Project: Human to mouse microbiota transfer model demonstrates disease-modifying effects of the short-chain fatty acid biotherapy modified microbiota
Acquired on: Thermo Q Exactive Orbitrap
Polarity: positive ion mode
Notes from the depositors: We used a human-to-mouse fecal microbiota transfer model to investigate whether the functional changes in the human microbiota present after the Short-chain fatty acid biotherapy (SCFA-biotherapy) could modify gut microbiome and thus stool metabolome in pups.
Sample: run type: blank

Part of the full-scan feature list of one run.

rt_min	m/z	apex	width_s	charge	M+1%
1.62	103.0868	6.3e5	5	-	-
2.09	146.0927	5.2e5	182	-	-
2.96	219.1750	5.5e5	138	-	-
3.12	103.0868	5.2e5	6	-	-
3.18	924.2717	5.5e5	14	1	84
3.19	446.1221	4.9e5	24	-	-
3.21	680.4734	4.0e6	12	1	49
3.21	462.1475	4.0e6	31	1	42
3.21	610.1847	3.4e6	14	1	57
3.21	663.4546	2.3e6	16	1	47
3.21	684.2034	1.2e6	16	1	69
3.21	850.2522	7.0e5	15	1	85
3.23	536.1667	1.8e7	16	1	52
3.23	628.1952	8.6e5	16	-	-
3.23	702.2138	8.4e5	17	-	-
3.23	776.2330	8.2e5	14	1	79
3.24	445.1209	1.0e6	34	-	-
3.24	703.2148	6.9e5	13	-	-
3.24	554.1761	6.7e5	15	1	45
3.24	704.2134	5.9e5	12	1	41
3.27	629.1958	5.0e5	17	-	-
3.40	394.2441	5.2e5	23	1	28
3.43	304.2487	2.8e7	79	1	18
3.43	199.1699	1.1e7	80	-	-
3.43	287.2222	9.4e6	79	1	19
3.43	111.1169	3.1e6	85	1	11
3.49	320.3164	9.5e5	79	-	-
3.54	289.2744	5.6e5	66	-	-
3.54	161.0969	4.9e5	79	-	-
3.55	200.1734	1.4e6	76	-	-
3.55	306.2550	6.8e5	70	-	-
3.57	364.3425	5.0e5	61	-	-
3.59	279.1596	6.0e6	80	1	19
3.59	259.1909	3.3e6	66	-	-
3.59	213.1491	2.1e6	72	-	-
3.59	223.0642	5.2e5	40	-	-
3.66	303.2899	1.7e6	83	1	26
3.66	150.0270	8.3e5	68	-	-
3.66	205.1439	5.1e5	27	-	-
3.68	247.2272	2.3e6	69	-	-
3.70	680.5171	1.7e6	39	-	-
3.70	308.2800	9.2e5	64	1	19
3.70	241.0688	8.4e5	20	-	-
3.70	260.1946	5.1e5	33	-	-
3.71	159.0656	1.3e7	23	1	8
3.71	149.0237	9.2e6	72	-	-
3.71	177.0551	6.7e6	68	1	12
3.71	223.0971	6.1e6	67	1	15
3.71	306.3007	6.4e5	74	-	-
3.71	288.2529	5.1e5	57	-	-
3.71	309.2044	4.7e5	78	-	-
3.73	236.1133	4.3e7	24	1	10
3.73	191.1800	1.2e6	62	-	-
3.73	204.1389	5.9e5	69	-	-
3.74	209.1906	1.6e6	85	-	-
3.74	153.1277	8.4e5	75	-	-
3.76	264.2538	1.5e6	70	-	-
3.76	681.4824	5.4e5	25	-	-
3.82	244.2275	7.7e5	73	-	-
3.82	183.0787	7.2e5	13	-	-
3.85	158.1544	1.5e7	24	1	10
3.85	151.1121	8.0e5	55	-	-
3.85	200.2015	7.4e5	83	-	-
3.85	135.1171	7.2e5	34	-	-
3.85	191.1651	4.8e5	24	-	-
3.87	133.1014	4.7e5	24	-	-
3.88	268.2124	1.2e6	16	1	17
3.91	140.0821	6.1e5	6	-	-
3.91	156.0772	5.0e5	8	-	-
3.93	228.1963	6.1e6	60	1	15
3.93	133.0862	2.1e6	20	1	8
3.93	229.1423	6.6e5	23	-	-
3.95	207.1596	8.6e7	18	1	11
3.95	224.1862	4.2e7	17	1	11
3.95	89.0597	1.1e6	26	-	-
3.95	174.1129	4.9e5	13	-	-
3.96	151.0969	5.6e6	18	1	6
3.96	234.1342	3.9e6	23	1	12
3.96	145.1227	1.5e6	19	1	11
3.96	211.1700	6.3e5	53	-	-
3.98	217.1076	8.1e6	25	1	14
3.99	207.1437	4.8e5	15	-	-
4.01	214.1807	1.0e6	57	1	16
4.02	289.2928	4.8e5	32	-	-
4.04	209.1542	5.0e5	71	-	-
4.05	180.1599	2.4e6	17	1	9
4.07	163.1333	1.1e7	19	1	8
4.07	288.2901	2.2e6	40	-	-
4.07	251.1858	1.4e6	52	1	13
4.09	107.0705	1.1e6	21	-	-
4.12	205.0866	8.0e5	80	-	-
4.12	338.3421	7.6e5	78	-	-
4.13	253.1801	4.7e5	61	-	-
4.18	244.1912	8.8e6	12	1	14
4.18	226.1807	4.2e6	12	-	-
4.18	266.1732	7.1e5	11	-	-
4.21	216.1964	7.1e5	20	-	-
4.23	227.1651	7.9e5	71	-	-
4.26	171.1497	1.0e6	70	-	-
4.27	179.1072	1.1e6	77	-	-
4.27	166.1443	4.8e5	17	-	-
4.29	277.2303	5.7e5	23	-	-
4.31	681.5214	4.8e5	40	-	-
4.32	149.1176	1.9e6	21	-	-
4.32	331.2546	5.2e5	18	2	55
4.35	172.1336	8.0e5	63	-	-
4.37	680.5220	2.1e6	39	-	-
4.42	212.1650	1.0e6	11	-	-
4.43	259.2206	1.4e6	12	-	-
4.43	230.1756	1.4e6	11	1	16
4.43	109.1014	4.7e5	83	-	-
4.45	169.1227	6.0e5	82	-	-
4.48	172.1701	1.2e6	81	-	-
4.49	135.1019	1.7e6	10	1	6
4.49	200.1650	9.4e5	52	-	-
4.49	344.2276	7.5e5	13	-	-
4.51	159.1128	5.9e5	10	-	-
4.56	144.1387	4.7e5	76	-	-
4.59	283.1759	1.2e6	10	-	-
4.60	245.1952	5.6e5	15	-	-
4.62	146.1179	4.9e5	9	-	-
4.63	167.1072	1.7e6	17	1	15
4.63	216.1600	1.3e6	8	-	-
4.63	270.2185	6.8e5	58	-	-
4.65	244.2019	5.8e6	8	-	-
4.65	256.1762	3.3e6	7	1	12
4.65	198.1495	1.3e6	7	1	13
4.65	185.1178	9.7e5	17	-	-
4.65	413.2889	9.6e5	7	2	55
4.67	599.4025	8.3e6	5	1	35
4.67	300.2031	6.1e6	10	2	25
4.67	239.1497	5.9e6	7	1	10
4.67	195.1234	4.1e6	11	1	10
4.67	239.1393	3.6e6	7	1	14
4.67	372.2498	1.9e6	5	-	-
4.67	252.1448	1.4e6	5	-	-
4.67	235.1183	1.1e6	6	-	-
4.67	616.4286	7.8e5	5	-	-
4.67	183.1022	7.1e5	24	-	-
4.67	184.1339	4.8e5	5	-	-
4.67	314.1809	4.7e5	5	-	-
4.68	227.1759	2.5e7	14	1	13
4.68	170.1181	9.4e5	28	-	-
4.68	173.0813	7.5e5	24	-	-
4.68	228.1235	6.7e5	8	-	-
4.68	212.1495	5.1e5	13	-	-
4.70	462.3498	5.4e5	13	2	64
4.78	145.0764	1.2e6	167	-	-
4.97	259.2207	9.2e5	11	-	-
4.98	244.2019	5.9e6	8	-	-
4.98	454.3479	2.3e6	10	1	15
4.98	283.1758	1.5e6	7	1	16
4.98	216.1600	9.0e5	6	-	-
4.98	198.1495	8.9e5	7	-	-
4.98	344.2282	5.4e5	7	-	-
5.00	300.2022	4.1e6	7	1	14
5.00	193.1439	6.8e5	16	-	-
5.00	155.1071	5.5e5	59	-	-
5.00	130.0866	5.1e5	114	-	-
5.01	188.1288	7.3e5	28	-	-
5.01	250.0516	4.8e5	14	-	-
5.03	373.2336	5.2e7	12	1	19
5.03	355.2234	1.7e6	9	1	19
5.03	395.2157	1.6e6	9	1	22
5.04	234.0777	2.6e6	45	-	-
5.04	185.1290	6.1e5	16	-	-
5.04	150.1129	5.6e5	80	-	-
5.06	256.1761	2.6e6	12	1	11
5.06	255.1344	1.2e6	75	-	-
5.06	462.3497	6.2e5	12	2	66
5.08	239.1500	4.8e6	16	1	12
5.08	349.2650	2.6e6	13	2	40
5.08	225.1466	8.2e5	77	-	-
5.08	194.1183	7.7e5	77	-	-
5.08	194.0854	5.2e5	78	-	-
5.09	104.0708	1.2e6	86	-	-
5.09	146.0816	8.4e5	85	-	-
5.09	190.1080	7.8e5	51	-	-
5.09	97.9915	7.6e5	56	-	-
5.09	162.9296	4.7e5	73	-	-
5.11	212.0957	2.9e7	78	1	8
5.11	171.1133	3.3e6	79	1	9
5.11	202.9223	6.2e5	75	-	-
5.11	268.8936	5.4e5	72	-	-
5.12	141.1139	3.0e6	86	-	-
5.12	229.1828	2.3e6	21	-	-
5.12	204.0985	1.3e6	82	-	-
5.12	139.0182	8.8e5	76	-	-
5.12	123.0406	6.8e5	53	-	-
5.12	180.0873	4.8e5	82	-	-
5.19	195.1234	4.6e6	23	1	10
5.19	212.1495	6.1e5	25	-	-
5.20	152.1286	6.4e5	52	-	-
5.25	138.0917	1.8e6	108	-	-
5.27	114.0916	1.4e7	69	1	8
5.27	121.0651	4.0e6	104	-	-
5.27	100.0759	6.9e5	113	-	-
5.38	146.1656	4.9e5	54	-	-
5.39	130.0978	5.0e5	111	-	-
5.41	214.1192	1.2e6	90	-	-
